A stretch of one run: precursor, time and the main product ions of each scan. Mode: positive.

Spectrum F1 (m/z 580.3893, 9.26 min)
Ion m/z	Relative
117.0905	222
118.0922	128
175.1382	222
215.1496	98
227.1994	384
233.1747	175
255.1543	89
255.2306	126
282.2805	128
283.2642	122
291.2066	100
295.2272	142
319.7592	91
324.2894	102
411.0933	118
497.0049	106
577.1768	132
577.4808	376
577.5222	156
577.9141	108
578.4841	262
580.3852	1000

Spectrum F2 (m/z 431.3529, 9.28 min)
Ion m/z	Relative
83.0690	61
83.0861	59
85.0992	56
98.9548	88
98.9841	372
129.0726	73
150.1004	65
151.0762	56
165.0557	117
165.0878	318
167.0718	232
173.0929	73
179.0751	56
179.1075	61
194.0842	63
205.0963	75
207.0981	56
219.1180	67
221.1217	140
429.2844	165
429.3719	178
431.3552	1000

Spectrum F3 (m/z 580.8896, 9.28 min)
Ion m/z	Relative
81.0329	373
117.0909	393
171.1382	189
175.1333	373
185.1551	219
186.1241	301
199.1707	240
233.1717	204
244.1678	342
255.2271	612
273.1976	275
282.2788	225
291.2162	194
298.2746	245
325.2249	209
334.2461	230
366.6604	179
578.1744	179
578.5215	194
578.9199	219
579.3437	189
580.8951	1000

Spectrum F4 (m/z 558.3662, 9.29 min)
Ion m/z	Relative
82.9449	244
87.0420	681
124.0829	345
125.0864	294
133.0848	277
165.0945	244
175.1379	530
188.9040	235
197.1300	277
200.1257	269
228.0940	252
255.2346	370
299.2541	252
317.1919	261
457.2807	311
515.3192	513
521.2355	277
537.4451	353
555.3593	294
555.4295	605
556.3755	1000
556.5225	395

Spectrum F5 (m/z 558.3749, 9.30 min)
Ion m/z	Relative
87.0433	104
95.0858	104
124.0836	256
125.0955	152
126.0922	124
199.1764	188
213.1910	112
215.1465	124
227.2000	252
247.2354	108
255.2322	188
264.2687	176
305.2212	144
345.2725	108
367.2779	144
405.3586	160
515.3246	228
519.4871	192
555.3136	112
555.4303	148
556.3604	220
558.3750	1000

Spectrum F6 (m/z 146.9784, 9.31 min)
Ion m/z	Relative
118.0667	135
123.9634	1000
133.9459	54
133.9624	70
146.9785	100

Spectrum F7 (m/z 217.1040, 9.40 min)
Ion m/z	Relative
110.0324	54
217.1066	1000

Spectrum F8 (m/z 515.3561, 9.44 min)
Ion m/z	Relative
133.0831	57
149.1302	66
184.8877	41
302.1596	57
393.2150	48
411.2747	43
412.1365	78
417.1769	46
455.9013	57
456.7297	60
470.2516	53
504.6839	50
512.2413	48
512.3695	64
512.5002	46
513.3328	188
513.3942	43
513.4911	50
515.3583	1000

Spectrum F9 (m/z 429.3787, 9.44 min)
Ion m/z	Relative
85.1054	91
119.0832	91
135.0839	100
149.0943	333
159.0781	86
163.1088	212
165.0905	389
167.0666	201
175.1127	89
175.9827	100
178.0972	89
201.1350	89
205.1277	103
207.1090	124
219.1330	86
233.1470	156
235.2090	89
291.1800	91
375.2900	83
427.3022	1000
427.3931	130
429.3728	820

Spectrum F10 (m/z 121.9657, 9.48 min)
Ion m/z	Relative
82.0621	55
121.9649	1000

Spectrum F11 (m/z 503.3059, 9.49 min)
Ion m/z	Relative
103.0258	185
168.0786	214
185.1507	121
217.1496	162
256.2748	121
291.2336	98
324.3065	98
325.2286	92
387.2512	139
415.2265	208
455.3977	127
458.2825	173
492.1918	133
500.4854	168
501.3277	1000

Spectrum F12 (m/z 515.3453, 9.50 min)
Ion m/z	Relative
128.0659	614
171.1383	727
176.9602	682
179.1584	705
203.1064	636
205.1810	773
213.1481	1000
223.0770	636
235.1757	750
256.2634	477
295.1531	659
299.0597	887
309.1139	909
332.8372	705
353.3203	841
469.3265	773
471.3023	477
493.5623	636
495.3517	545
497.3203	682
513.3390	977
513.5198	727

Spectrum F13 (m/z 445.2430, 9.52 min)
Ion m/z	Relative
109.0677	70
166.0925	74
175.0961	56
191.1057	46
225.0376	66
323.2148	32
325.0346	52
341.1993	32
342.0177	60
399.2408	127
429.0881	81
443.3038	338
445.2442	1000

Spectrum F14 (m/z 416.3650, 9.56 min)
Ion m/z	Relative
80.9475	54
85.1036	97
113.1269	97
119.0869	74
123.0796	171
150.0660	120
151.0750	820
151.8147	108
152.0785	114
164.0806	71
176.0891	54
177.0907	66
178.0967	80
191.1086	157
192.1062	54
205.1187	68
215.1863	68
246.9786	66
325.1253	63
414.2460	68
414.2943	162
416.3649	1000

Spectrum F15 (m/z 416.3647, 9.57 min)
Ion m/z	Relative
80.9463	46
120.0881	66
126.1020	43
135.1174	89
138.0702	64
149.0945	64
151.0745	1000
159.1187	59
162.0703	54
163.0767	51
185.1324	61
190.0793	74
191.1094	87
205.1238	66
219.1375	82
239.2462	82
264.0540	51
341.2859	82
402.2147	69
413.3710	94
414.4350	64
416.3661	451

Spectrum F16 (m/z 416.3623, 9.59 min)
Ion m/z	Relative
122.0717	154
123.0820	136
129.0536	124
135.0814	231
145.1000	136
151.0742	1000
158.0717	154
177.0905	219
177.1630	106
178.0818	148
203.8148	154
205.1585	166
279.2294	136
293.1259	106
301.2874	136
313.1920	189
357.1533	112
369.2187	106
372.3197	130
374.9731	166
401.2056	148
414.3044	361

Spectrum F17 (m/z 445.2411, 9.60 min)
Ion m/z	Relative
187.1429	41
223.0696	49
225.0385	55
299.1649	59
309.1971	37
313.1565	39
341.1883	34
345.1923	59
400.2576	67
402.3771	49
438.1453	55
443.2747	39
443.3099	75
443.3481	187
443.4426	63
445.2409	1000

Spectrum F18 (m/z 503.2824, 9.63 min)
Ion m/z	Relative
131.0697	56
138.1047	58
179.1030	70
255.2368	79
321.1460	40
360.3171	51
391.1261	43
399.1936	34
399.2368	56
411.0978	47
415.2632	38
432.3458	34
433.2254	38
457.2825	171
458.2773	115
484.4256	45
500.4032	41
500.5132	51
501.2961	53
501.3369	58
501.3699	113
503.2815	1000

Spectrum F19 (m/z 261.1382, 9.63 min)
Ion m/z	Relative
98.9843	1000
114.0904	735
121.0864	647
174.0677	588
224.1993	823
259.1230	853

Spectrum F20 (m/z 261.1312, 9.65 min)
Ion m/z	Relative
128.9483	113
220.1367	65
234.1886	83
261.1294	1000

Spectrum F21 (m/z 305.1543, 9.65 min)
Ion m/z	Relative
121.0247	522
175.1098	674
199.1689	1000
228.8940	391
303.1371	761

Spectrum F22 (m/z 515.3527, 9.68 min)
Ion m/z	Relative
103.0735	54
116.0793	45
137.0585	54
171.1414	56
241.1349	35
270.2740	50
300.7915	54
411.2527	64
449.4145	37
469.3039	48
494.4873	50
499.3404	43
509.5351	48
512.5065	62
513.2075	43
513.3605	161
513.4040	83
515.3557	1000

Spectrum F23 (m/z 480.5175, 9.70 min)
Ion m/z	Relative
98.9827	46
100.9866	28
116.9957	25
217.1375	19
228.2377	78
251.0916	26
256.2554	38
267.1740	39
283.1695	48
311.1348	17
333.1542	30
364.1118	25
415.3600	18
415.9824	22
421.1405	18
423.2018	25
435.3684	24
477.3889	23
478.2346	30
478.3763	25
480.5125	1000

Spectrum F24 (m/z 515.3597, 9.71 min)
Ion m/z	Relative
82.0725	56
101.0563	71
160.1141	90
171.1338	76
223.0907	73
239.2596	82
301.2329	59
314.1992	59
441.4073	93
469.3293	51
471.3284	48
489.8194	56
494.4935	99
512.3007	96
512.3764	130
512.4890	107
513.3555	96
513.4293	48
513.5004	102
515.3580	1000

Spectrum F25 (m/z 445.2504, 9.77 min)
Ion m/z	Relative
120.0894	397
126.0952	666
132.0693	308
133.0997	218
147.1184	295
161.1365	359
173.1283	474
201.0739	372
215.1817	256
251.2382	218
255.2340	282
259.2056	436
278.0735	397
330.2850	244
357.1780	320
384.3489	205
399.2324	602
427.3652	423
442.3774	218
443.3008	1000
443.3311	718

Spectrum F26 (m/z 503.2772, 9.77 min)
Ion m/z	Relative
95.0470	44
101.0583	63
150.1253	54
168.0743	49
197.1720	68
208.1802	39
457.2849	122
458.2881	122
459.4039	41
484.3999	44
485.3610	46
488.4085	39
500.4370	41
501.2715	39
501.3439	165
503.2832	1000

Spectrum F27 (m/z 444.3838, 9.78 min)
Ion m/z	Relative
88.0432	638
117.0516	702
119.0810	489
137.1388	660
144.0927	553
159.1164	532
185.1307	978
186.1339	511
193.1934	447
205.1020	404
205.2000	362
234.1903	447
291.1626	447
359.0264	447
365.3243	447
367.3332	404
384.3610	447
385.3354	574
402.3754	532
403.3730	340
427.2797	447
442.3626	1000

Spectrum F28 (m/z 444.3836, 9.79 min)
Ion m/z	Relative
83.0853	57
112.0756	65
149.0874	52
159.1160	121
167.0574	67
191.0011	57
225.1571	75
236.2005	75
255.2263	70
339.3013	59
341.1883	121
367.3413	147
383.3222	54
384.3776	67
387.1738	44
399.2323	47
426.2358	72
426.3691	93
442.3516	132
442.4481	52
444.3863	1000

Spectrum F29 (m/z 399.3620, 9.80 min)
Ion m/z	Relative
109.0651	92
117.0676	95
157.0982	74
158.1048	80
177.1427	64
182.1155	80
189.1699	68
193.0417	77
199.1550	101
221.2251	123
236.0448	101
237.0241	95
265.2486	61
273.2572	68
296.2876	71
327.1408	55
353.2310	71
397.3246	110
397.3694	58
399.3661	1000

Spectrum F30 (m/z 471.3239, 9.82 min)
Ion m/z	Relative
127.1419	636
203.0324	636
285.2600	667
289.1552	667
353.1604	606
354.8070	727
364.0644	1000
368.7110	636
409.2052	788
425.2905	667
442.8159	545
469.2757	485

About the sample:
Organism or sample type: Homo sapiens
Acquired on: maXis
Study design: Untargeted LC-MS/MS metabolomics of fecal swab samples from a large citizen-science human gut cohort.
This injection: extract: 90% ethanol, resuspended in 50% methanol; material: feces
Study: AmericanGut3K dataset
